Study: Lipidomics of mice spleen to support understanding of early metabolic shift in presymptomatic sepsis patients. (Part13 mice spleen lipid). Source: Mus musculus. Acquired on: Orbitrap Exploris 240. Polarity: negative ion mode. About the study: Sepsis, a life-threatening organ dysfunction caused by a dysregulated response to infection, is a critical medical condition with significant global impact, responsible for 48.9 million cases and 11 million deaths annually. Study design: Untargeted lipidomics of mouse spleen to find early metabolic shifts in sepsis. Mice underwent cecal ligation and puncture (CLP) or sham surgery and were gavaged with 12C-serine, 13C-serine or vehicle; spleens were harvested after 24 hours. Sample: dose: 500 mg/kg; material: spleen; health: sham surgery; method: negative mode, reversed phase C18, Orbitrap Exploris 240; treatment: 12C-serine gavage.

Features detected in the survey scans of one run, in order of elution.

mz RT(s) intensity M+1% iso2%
219.892 337 1.2e5 - -
209.834 339 1.8e5 - -
303.939 339 1.5e5 - -
1009.128 340 5.5e5 76 67
1020.018 340 2.3e5 87 64
1038.078 340 2.2e5 89 86
1018.020 340 2.0e5 72 -
929.132 340 1.5e5 85 -
893.155 341 8.4e5 77 73
1028.049 341 5.0e5 90 106
931.130 341 1.6e5 60 48
1007.148 341 4.5e5 77 -
956.152 341 2.4e5 77 70
217.866 341 2.0e5 - -
951.522 341 1.4e5 60 19
874.560 342 6.9e5 51 -
833.518 342 2.4e5 46 21
229.920 342 1.7e5 - -
492.109 342 1.5e5 - -
223.840 342 1.1e5 - -
261.892 343 2.1e5 - -
252.997 343 1.1e5 - -
493.242 343 2.8e5 - -
760.492 343 2.4e5 52 21
821.533 343 2.3e5 45 12
263.889 343 1.5e5 - -
346.018 343 1.2e5 - -
782.497 344 8.0e5 49 14
743.139 344 5.4e5 63 42
857.131 344 3.3e5 75 -
810.507 344 2.3e5 60 20
859.113 344 2.0e5 81 64
789.144 344 2.0e5 71 53
502.138 344 1.8e5 34 82
881.030 344 1.5e5 35 -
868.002 344 1.4e5 55 105
779.115 344 1.1e5 64 91
829.115 345 5.7e5 70 58
848.039 345 3.3e5 63 83
878.032 345 2.2e5 79 -
797.533 345 1.7e5 - -
219.845 345 7.6e5 - -
774.528 345 5.6e5 44 12
840.009 345 4.3e5 63 46
838.011 345 3.6e5 70 -
863.163 345 2.5e5 - -
937.998 345 1.0e5 68 86
864.163 346 2.3e5 79 38
817.158 346 1.8e5 78 67
952.051 346 1.7e5 86 99
979.130 346 1.4e5 66 71
944.019 347 1.5e5 69 54
746.119 347 1.1e5 - -
1028.049 350 8.7e5 91 -
1007.148 350 5.3e5 96 -
1038.077 350 3.2e5 85 88
956.151 350 3.1e5 79 81
849.111 350 1.0e5 75 65
803.105 351 6.7e5 69 63
1020.018 351 5.9e5 68 56
1018.020 351 4.1e5 91 -
929.132 351 3.0e5 90 104
808.513 352 3.0e5 50 -
733.550 352 2.2e5 45 -
788.073 353 5.1e5 57 73
770.013 353 3.7e5 53 49
859.534 353 3.3e5 49 18
768.016 353 2.8e5 56 -
231.917 353 1.3e5 - -
798.101 353 9.9e4 77 39
207.837 354 4.7e5 - -
225.897 354 1.7e5 - -
229.874 355 1.6e5 - -
758.497 356 3.8e5 46 -
909.549 356 1.9e5 60 -
940.160 357 1.8e5 75 44
905.978 357 1.6e5 62 70
873.564 357 1.5e5 - -
939.161 357 1.4e5 - -
905.112 357 1.2e5 69 54
888.061 358 5.6e5 70 59
866.009 358 1.6e5 61 -
894.084 358 1.5e5 78 52
239.949 358 1.4e5 - -
815.140 358 1.4e5 82 -
901.037 358 1.3e5 66 46
904.116 358 1.1e5 - -
833.034 358 1.1e5 69 77
917.013 358 1.0e5 61 -
806.135 358 7.9e5 74 57
891.010 358 2.1e5 72 77
831.113 358 1.8e5 79 82
802.122 358 1.8e5 82 -
892.086 358 1.6e5 - -
903.980 358 1.4e5 53 -
876.040 358 1.3e5 87 -
914.011 358 1.1e5 74 85
928.015 358 1.0e5 88 103
868.531 360 1.5e5 57 -
207.976 360 1.1e5 - -
